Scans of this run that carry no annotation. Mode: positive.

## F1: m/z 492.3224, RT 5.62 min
100.1158 2
102.1280 100
251.0436 14
251.0546 2
307.1129 4
307.1249 10
363.1758 30
419.2385 22
475.2787 6
475.3002 33

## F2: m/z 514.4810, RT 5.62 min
60.0091 6
88.1124 100
391.2759 14
454.3534 35
497.3784 8
497.4429 16

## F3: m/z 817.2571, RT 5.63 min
59.0605 2
817.2532 100

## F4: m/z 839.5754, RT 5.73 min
579.5341 100
822.5482 11
839.5752 14

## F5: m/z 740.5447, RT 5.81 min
88.1129 10
350.3439 2
551.5034 28
557.5114 5
681.5015 2
681.5391 1
723.4689 1
723.5062 2
740.5502 100

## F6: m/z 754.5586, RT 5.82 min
60.0862 1
88.1146 2
102.1302 19
364.3280 1
581.5870 4
632.8331 1
693.2204 6
754.5641 100

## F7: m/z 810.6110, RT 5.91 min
627.5422 10
751.5369 40
810.6079 100

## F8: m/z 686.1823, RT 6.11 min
223.0637 8
266.9996 14
281.0508 17
297.0833 8
341.0172 8
355.0714 81
371.1015 68
373.0835 6
429.0881 12
686.1861 100

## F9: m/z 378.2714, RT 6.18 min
162.9454 23
180.9559 8
222.0168 7
240.0310 3
256.9660 7
257.9669 8
264.2661 11
361.2301 4
369.2681 37
378.2738 100

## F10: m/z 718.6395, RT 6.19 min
125.0001 4
184.0737 100
185.0766 29
700.5791 8
716.2805 5

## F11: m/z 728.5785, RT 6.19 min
184.0745 41
516.5197 5
534.5292 10
556.4807 4
556.5079 18
680.4951 39
699.0328 6
717.5903 100
718.5885 4
728.5753 82

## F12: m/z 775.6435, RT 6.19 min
184.0743 23
717.5903 100
775.6425 13

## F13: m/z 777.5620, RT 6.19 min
184.0738 15
185.0785 5
556.5077 5
680.5045 5
718.0276 4
718.6031 10
719.5960 100
739.5719 8
747.5540 10
777.5646 18

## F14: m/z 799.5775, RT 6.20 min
391.2779 5
392.2839 4
556.5115 6
680.5029 17
739.5722 100
740.4907 3
747.5598 8
748.0494 2
799.5797 30

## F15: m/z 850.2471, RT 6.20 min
281.0518 6
297.0826 4
341.0200 6
355.0710 32
371.0999 24
429.0896 14
445.1212 17
503.1074 5
815.2169 13
850.2512 100

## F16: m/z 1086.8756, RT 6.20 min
184.0759 13
680.4967 11
680.5219 2
717.5898 97
718.5982 9
739.5735 58
740.5573 5
740.5962 4
820.1109 6
1086.8650 100

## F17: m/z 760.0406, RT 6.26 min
184.0740 2
516.5140 2
534.5276 3
579.5339 64
581.4014 2
715.4589 3
716.5243 6
760.0408 100

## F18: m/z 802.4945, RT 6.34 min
223.9727 2
391.2944 2
393.2922 2
445.2029 11
463.2077 12
532.2349 25
579.5361 5
715.4586 58
772.5193 9
802.4903 100

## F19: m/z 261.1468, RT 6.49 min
98.9765 100
99.9808 23
116.9858 22
139.0042 19
140.0032 38
141.0338 38
159.0314 15
159.0518 20
160.0006 41
160.0341 10

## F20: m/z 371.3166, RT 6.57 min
59.0625 36
129.0545 25
166.9514 23
184.9626 18
241.1780 10
268.2589 17
268.9774 100
298.9924 11
354.3706 31
371.3188 68

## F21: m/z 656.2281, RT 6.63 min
237.0794 100
309.0446 23
327.0535 11
337.0797 12
385.1286 7
549.2905 17
579.3475 12
591.3669 24
607.1741 15
656.2218 78

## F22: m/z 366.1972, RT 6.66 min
88.1129 46
201.0474 7
279.0926 100
295.2262 5
331.2143 9
331.2528 5
348.3249 5
349.2593 20
349.2985 8
366.2010 21

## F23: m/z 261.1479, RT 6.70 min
98.9756 100
99.9794 31
139.9992 13
141.0060 24
158.9970 15
159.0370 16
160.0347 16
201.0278 21
201.0623 26
220.0544 16

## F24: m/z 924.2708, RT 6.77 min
281.0510 4
341.0187 6
355.0705 23
371.1016 20
429.0895 19
445.1197 14
503.1083 2
519.1390 3
889.2349 11
924.2668 100

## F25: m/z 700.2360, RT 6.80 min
281.0512 22
341.0167 14
355.0676 55
371.0990 47
400.9850 15
445.1232 16
577.1165 13
580.5430 18
593.1575 43
700.2333 100

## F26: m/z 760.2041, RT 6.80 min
223.0638 6
266.9982 5
281.0512 7
297.0846 4
341.0171 4
355.0703 39
371.1017 42
429.0904 11
445.1201 7
760.2018 100

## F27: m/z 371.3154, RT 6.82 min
59.0620 36
71.0850 2
129.0559 10
166.9510 34
268.2741 10
268.9730 100
354.3628 6
354.3807 22

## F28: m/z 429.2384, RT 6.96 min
59.0650 6
88.1117 5
102.1261 5
165.0952 4
341.0171 5
369.1961 5
369.2097 16
383.3345 30
393.3179 5
429.2404 100

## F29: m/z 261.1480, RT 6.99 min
98.9755 100
99.9794 25
139.9999 27
141.0085 36
141.0408 14
158.9952 35
159.0408 37
159.9986 24
201.0600 24
220.0631 16

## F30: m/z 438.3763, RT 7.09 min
89.0613 16
133.0864 18
177.1118 9
239.1484 78
256.9648 13
257.9657 11
274.9726 6
397.2945 15
421.3531 60
438.3776 100

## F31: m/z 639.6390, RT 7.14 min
88.1134 41
252.2690 1
264.2685 10
282.2796 2
516.4972 1
516.5154 2
534.5238 27
552.5331 12
639.6392 100

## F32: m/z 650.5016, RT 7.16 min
307.2248 1
334.2447 24
352.2527 18
394.2610 5
542.4634 3
572.4681 4
590.4947 3
602.4936 3
650.5061 100

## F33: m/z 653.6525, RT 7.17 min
102.1288 57
253.2780 3
265.2733 9
335.2447 4
534.5061 10
535.5355 18
536.5388 18
554.5396 10
556.4443 12
653.6533 100

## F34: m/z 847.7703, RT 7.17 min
184.0747 18
433.2815 3
510.3514 8
534.5439 4
571.5065 21
572.0085 26
762.5898 25
762.6168 21
787.6020 6
847.7728 100

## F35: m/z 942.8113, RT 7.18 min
264.2699 12
282.2783 2
504.5175 3
516.5220 6
532.8107 3
534.5247 100
552.5341 45
860.5650 3
942.8245 4

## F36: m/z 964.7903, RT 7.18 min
413.2694 19
574.5172 100
860.5716 2
964.7900 62

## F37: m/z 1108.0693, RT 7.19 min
264.2686 14
534.5222 43
535.5262 70
536.5308 100
537.5355 61
538.5386 17
553.5350 29
554.5386 43
555.5483 29
1108.0771 89

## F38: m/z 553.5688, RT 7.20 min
252.2688 7
253.2718 7
264.2693 64
265.2726 71
282.2792 11
283.2829 11
505.5175 5
517.5172 21
535.5280 100

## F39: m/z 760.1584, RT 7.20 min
253.2735 3
264.2713 72
265.2755 100
282.2722 14
574.4938 19

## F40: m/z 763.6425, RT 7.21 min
125.0003 4
184.0738 100
185.0768 32
511.3617 2
761.1517 11

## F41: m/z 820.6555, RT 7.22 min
184.0737 12
762.6036 100
820.6550 18

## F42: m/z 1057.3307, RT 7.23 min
492.3466 13
493.3546 2
579.5427 2
646.4456 6
762.6052 3
781.5756 100
782.0779 14
800.5488 4

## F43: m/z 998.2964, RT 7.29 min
281.0526 4
341.0162 5
355.0699 16
371.1010 17
429.0868 14
445.1221 12
503.1038 6
519.1387 2
963.2501 9
998.2874 100

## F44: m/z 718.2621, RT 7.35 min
115.0210 4
125.0002 3
184.0725 100
185.0832 5
328.2312 9
543.1735 11
579.5291 38
701.4221 3
701.4437 16

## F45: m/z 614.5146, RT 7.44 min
100.1114 16
281.0176 9
295.0319 5
309.0464 5
415.2561 8
551.3129 7
563.3460 23
579.3758 10
597.3912 10
614.5143 100

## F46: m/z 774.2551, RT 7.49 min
267.0000 5
281.0506 7
341.0195 11
355.0700 36
371.1009 39
429.0879 15
445.1205 21
762.5985 7
763.6013 8
774.2527 100

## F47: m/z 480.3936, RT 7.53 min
88.1129 98
89.1167 31
223.0647 17
281.0428 6
371.0977 7
445.3674 23
463.1144 5
463.3762 25
463.4690 7
480.3957 100

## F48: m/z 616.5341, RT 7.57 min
88.1142 5
100.1075 6
102.1286 69
268.9995 9
359.0670 16
360.0823 13
419.0400 6
572.3007 7
581.3699 12
616.5315 100

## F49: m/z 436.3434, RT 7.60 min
57.0732 14
88.1096 10
149.0217 60
149.0328 10
167.0349 17
331.9388 10
375.9397 21
391.2875 21
419.3178 100
436.3386 58

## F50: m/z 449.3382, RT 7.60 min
59.0624 98
449.3406 100

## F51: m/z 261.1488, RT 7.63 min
98.9757 100
99.9796 43
140.0004 30
141.0060 26
141.0361 12
158.9961 62
159.9989 46
160.0340 23
201.0619 10
226.1724 20

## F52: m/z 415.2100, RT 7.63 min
102.1310 4
190.9038 4
274.9780 3
303.0794 12
379.2829 4
415.2064 100

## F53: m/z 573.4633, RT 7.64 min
59.0629 15
252.9811 1
314.2752 3
314.2865 4
412.3525 4
415.2623 3
538.4920 21
538.5234 5
555.4734 2
573.4664 100

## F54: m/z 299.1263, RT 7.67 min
57.0725 8
96.9521 16
98.9764 5
130.9389 91
158.9932 5
180.9846 5
187.0008 100
209.0716 6
243.0657 36
299.1280 64

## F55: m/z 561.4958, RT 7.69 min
59.0647 12
170.1293 5
231.1433 3
259.1300 4
291.1496 9
442.3290 4
499.1505 5
501.5199 4
544.3716 5
561.4985 100

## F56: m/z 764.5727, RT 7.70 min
102.1285 14
184.0729 2
185.0758 1
340.2853 1
579.5346 23
764.5753 100

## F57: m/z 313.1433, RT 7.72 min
65.0376 4
91.0558 90
149.0243 100
205.0867 38
239.0734 11
277.2180 7
295.1956 11
295.2247 16
296.2089 8
313.1447 26

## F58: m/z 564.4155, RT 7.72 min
120.9812 8
174.9909 9
193.0081 5
265.2735 5
361.1866 96
435.3529 8
519.4816 19
547.3879 100
547.4640 7
564.4153 42

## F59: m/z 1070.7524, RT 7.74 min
551.3326 4
607.3908 10
663.4531 100
680.4790 19
1070.7568 10

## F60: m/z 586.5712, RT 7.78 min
299.2641 1
313.2747 5
413.2606 1
425.3613 1
538.5544 1
551.5027 11
568.5636 2
569.4283 4
569.5100 1
586.5729 100

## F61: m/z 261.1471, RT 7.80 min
98.9767 100
116.9850 19
140.0007 40
158.9962 50
159.0310 14
159.0712 15
159.9976 50
160.0369 22
201.0539 17
220.0581 17

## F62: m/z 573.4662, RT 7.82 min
59.0622 30
182.1869 12
522.2990 9
573.4651 100

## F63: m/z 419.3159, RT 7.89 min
71.0858 10
85.1032 6
127.1440 13
149.0236 85
256.9690 8
275.1606 16
293.1690 15
384.3339 7
402.3364 29
419.3206 100

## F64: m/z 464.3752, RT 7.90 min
74.0979 53
88.1149 7
149.0230 17
341.0229 11
343.0102 19
361.0338 12
429.0700 11
431.0812 26
447.3477 24
464.3739 100

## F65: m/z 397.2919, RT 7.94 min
149.0218 20
150.0261 11
155.0304 22
173.0427 33
216.9551 7
256.9653 15
274.9782 17
285.1689 22
380.2159 15
397.2954 100

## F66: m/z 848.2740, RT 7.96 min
266.9976 3
281.0519 4
341.0205 9
355.0699 29
359.0238 3
371.1014 35
429.0942 9
445.1166 19
471.0494 4
848.2738 100

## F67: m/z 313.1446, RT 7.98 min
59.0638 9
65.0422 8
91.0547 95
121.0247 3
149.0228 100
205.0847 72
205.1064 7
295.1523 4
313.1406 37

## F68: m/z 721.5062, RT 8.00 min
59.0636 13
313.1448 14
391.2819 3
392.2806 2
451.2132 17
579.5300 12
580.5377 100

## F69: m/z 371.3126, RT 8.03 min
59.0628 22
129.0556 12
166.9523 28
184.9637 10
194.9586 8
266.9777 13
268.2639 9
268.9762 100
354.3378 7
354.3710 14

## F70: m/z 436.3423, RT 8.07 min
71.0849 3
88.1155 10
102.1252 7
149.0214 79
315.9636 12
383.3297 20
391.2891 14
419.3157 100

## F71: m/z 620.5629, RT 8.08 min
88.1138 46
230.2463 39
525.2140 23
533.3472 9
537.2561 9
579.3305 24
620.5548 100

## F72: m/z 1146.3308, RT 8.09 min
281.0510 4
341.0171 5
355.0700 13
371.1003 14
429.0911 12
445.1244 12
503.1054 6
519.1292 4
1111.2948 15
1146.3203 100

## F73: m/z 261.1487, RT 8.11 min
98.9759 100
99.9790 20
140.0014 20
141.0048 17
141.0416 10
158.9960 30
159.0332 11
160.0005 26
201.0224 10
201.0631 10

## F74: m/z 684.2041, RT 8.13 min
207.0322 2
221.0840 5
266.9983 2
281.0504 3
341.0172 17
355.0700 12
359.0286 3
400.9834 2
429.0882 28
684.2023 100

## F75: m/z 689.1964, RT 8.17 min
335.1541 2
343.0110 2
343.0260 4
344.0167 2
358.0671 6
431.0881 5
433.0845 7
629.4460 100
647.4662 4
689.2004 82

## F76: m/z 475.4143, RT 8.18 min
57.0719 3
107.0496 47
121.0669 4
149.0604 77
163.1100 17
167.0715 36
205.1257 7
363.1665 5
419.3552 100
475.4205 41

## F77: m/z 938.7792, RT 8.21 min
149.0226 15
167.0333 5
279.1592 9
391.2845 100
408.3098 4
419.3526 23
475.4139 39
531.4764 6
548.5032 60
938.7835 27

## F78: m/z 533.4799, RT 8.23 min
89.0093 4
143.0175 28
143.1163 4
144.0184 6
149.0623 5
329.2167 18
330.2213 35
421.3574 8
477.4210 9
516.4180 100

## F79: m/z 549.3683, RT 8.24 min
107.0496 22
149.0599 63
150.0631 23
167.0705 38
168.0735 15
419.3524 49
420.3564 100
475.4151 32
476.4186 95
532.4821 29

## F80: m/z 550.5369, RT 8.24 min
107.0495 13
149.0598 31
150.0627 18
167.0701 15
168.0738 11
420.3555 36
421.3592 74
476.4185 34
477.4221 100
533.4836 21

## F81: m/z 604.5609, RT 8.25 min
57.0766 1
74.0607 2
74.0987 36
88.1144 6
214.2579 3
299.2566 3
587.3965 4
604.5671 100

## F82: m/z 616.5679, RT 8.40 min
88.0769 2
88.1132 63
102.1287 4
327.2920 2
328.2927 4
329.2950 3
581.5400 15
616.5664 100

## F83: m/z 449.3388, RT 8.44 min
59.0624 96
449.3383 100

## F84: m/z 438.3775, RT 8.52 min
88.1131 13
133.0875 20
239.1491 85
257.9687 16
285.1700 12
397.2928 28
403.2508 13
421.3012 17
421.3549 62
438.3774 100

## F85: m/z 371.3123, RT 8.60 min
59.0625 17
129.0524 12
166.9512 27
184.9643 7
194.9597 7
266.9789 10
268.2654 9
268.9776 100
354.3420 6
354.3708 9

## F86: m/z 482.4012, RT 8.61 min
88.1136 3
89.0614 6
133.0867 12
283.1740 51
377.9533 4
447.4155 3
465.3777 32
465.4395 6
465.4778 7
482.4068 100

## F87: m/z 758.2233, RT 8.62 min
221.0842 3
281.0509 16
299.0624 3
341.0175 8
355.0707 6
359.0277 2
415.0365 6
429.0887 10
503.1073 14
758.2216 100

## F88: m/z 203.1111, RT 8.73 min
82.9984 50
101.0089 100
101.9500 18
111.0026 12
119.0196 18
143.0213 12
143.0551 52
161.0652 33
161.9657 13
203.1129 24

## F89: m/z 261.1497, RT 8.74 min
98.9765 100
99.9799 22
140.0008 18
141.0031 22
158.9960 25
159.0335 26
160.0020 23
160.0365 15
201.0684 15
201.0980 13

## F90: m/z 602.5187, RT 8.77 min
88.1128 74
311.2909 3
483.3711 3
602.5187 100

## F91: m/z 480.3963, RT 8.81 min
88.1129 100
89.1165 33
90.1211 5
102.1279 5
177.0948 7
223.0618 6
297.0839 9
445.3792 14
463.3795 27
480.3936 89

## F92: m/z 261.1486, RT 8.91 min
98.9759 100
99.9789 27
140.0019 19
141.0039 14
141.0392 11
158.9961 30
159.0322 17
159.9985 20
160.0341 14
201.0243 13

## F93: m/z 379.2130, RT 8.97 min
149.0209 23
198.9587 9
214.9554 100
232.9624 21
256.9633 14
257.0020 15
258.9508 15
258.9703 14
274.9799 7
319.0020 8

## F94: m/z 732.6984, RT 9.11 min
88.1134 18
120.9971 1
193.0188 1
281.1835 1
373.2747 1
463.3132 2
645.6013 1
715.5829 3
730.3046 1
732.6996 100

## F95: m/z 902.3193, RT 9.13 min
88.1130 24
391.2844 7
680.9026 6
738.4341 9
841.9537 43
902.3199 100

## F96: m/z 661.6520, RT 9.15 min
346.3343 7
360.3520 8
626.6136 100
661.6469 13

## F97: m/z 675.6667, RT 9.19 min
360.3528 29
640.6295 100
658.6378 3
675.6650 15

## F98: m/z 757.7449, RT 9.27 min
100.1126 29
337.2414 28
338.2444 24
355.2520 15
356.2562 12
416.3116 4
696.5878 8
697.5865 95
715.6060 4
757.7401 100

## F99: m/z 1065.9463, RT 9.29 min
149.0233 11
167.0334 3
279.1591 6
360.3514 4
391.2847 100
408.3115 4
640.6286 75
658.6378 4
675.6650 28
1065.9417 22

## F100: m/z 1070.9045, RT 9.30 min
413.2657 93
663.4547 4
680.6191 100
1070.8973 77

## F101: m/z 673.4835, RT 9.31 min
358.3396 15
638.6148 100
639.6218 3
640.6402 2

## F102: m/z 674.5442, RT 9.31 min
359.3456 15
639.6213 100
657.6300 3

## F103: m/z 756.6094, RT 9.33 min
337.2413 13
355.2517 7
397.2949 2
416.3080 1
636.5351 1
696.5842 33
714.5951 2
714.6257 1
754.1921 1
756.6040 100

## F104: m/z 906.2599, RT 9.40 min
221.0843 3
281.0517 4
295.1036 1
341.0185 5
355.0708 13
415.0381 1
429.0893 20
503.1074 2
889.2337 2
906.2613 100

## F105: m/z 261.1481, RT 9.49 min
71.9564 13
98.9751 100
99.9785 29
140.0001 22
140.9819 20
141.0021 19
141.0376 15
158.9946 28
160.0002 26
226.1510 15

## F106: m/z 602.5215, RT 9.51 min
88.1133 79
274.7426 3
385.3250 6
483.3669 10
525.2134 4
537.2463 4
602.5203 100

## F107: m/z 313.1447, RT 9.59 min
91.0555 92
149.0229 100
205.0837 24
210.9231 6
239.0729 7
253.0897 6
277.2103 6
296.1914 9
296.2270 6
313.1413 33

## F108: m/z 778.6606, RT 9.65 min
221.0469 10
237.0429 8
473.3294 14
489.3284 4
491.3420 17
725.6204 6
731.5831 6
743.6187 100
761.6323 27
778.6599 72

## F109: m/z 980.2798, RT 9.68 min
221.0845 3
281.0515 7
341.0186 4
355.0704 9
415.0385 2
429.0898 13
503.1087 10
963.2534 2
963.7314 9
980.2801 100

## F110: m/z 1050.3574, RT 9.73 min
88.1136 21
1050.3549 100

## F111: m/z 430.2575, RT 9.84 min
88.1127 82
151.0995 6
333.2994 8
343.2949 5
384.3325 10
395.3045 9
395.3712 10
413.3083 18
413.3741 5
430.2553 100

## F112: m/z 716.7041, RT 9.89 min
59.0623 9
227.1259 2
272.8552 2
356.9814 2
385.0060 2
464.2216 6
627.2797 2
639.3113 3
698.6693 3
716.7003 100

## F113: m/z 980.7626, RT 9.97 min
291.2315 8
655.4954 11
963.7271 100
980.7578 26

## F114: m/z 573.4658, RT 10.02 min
59.0633 51
182.1859 13
453.1817 8
453.1959 10
513.2922 7
513.3921 9
522.2951 4
538.4984 5
556.3464 5
573.4634 100

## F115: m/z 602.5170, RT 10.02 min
88.0797 1
88.1127 59
585.5734 5
602.5169 100

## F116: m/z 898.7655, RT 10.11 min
453.3578 4
467.3749 7
483.3731 3
551.5040 16
579.5458 3
711.6407 4
761.5071 3
791.5470 4
881.7404 5
898.7674 100

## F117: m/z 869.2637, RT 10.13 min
563.7897 3
564.7994 38
565.8073 20
580.8334 2
611.8718 2
612.8847 23
613.8981 8
748.8262 1
804.4898 1
869.2591 100

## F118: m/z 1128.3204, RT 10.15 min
221.0846 3
281.0507 4
295.1028 2
341.0179 2
355.0698 11
429.0883 12
503.1062 4
577.1246 1
1111.2784 4
1128.3124 100

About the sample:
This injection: method: reversed phase LC-QTOF; material: lipid standards; run type: standard
Title: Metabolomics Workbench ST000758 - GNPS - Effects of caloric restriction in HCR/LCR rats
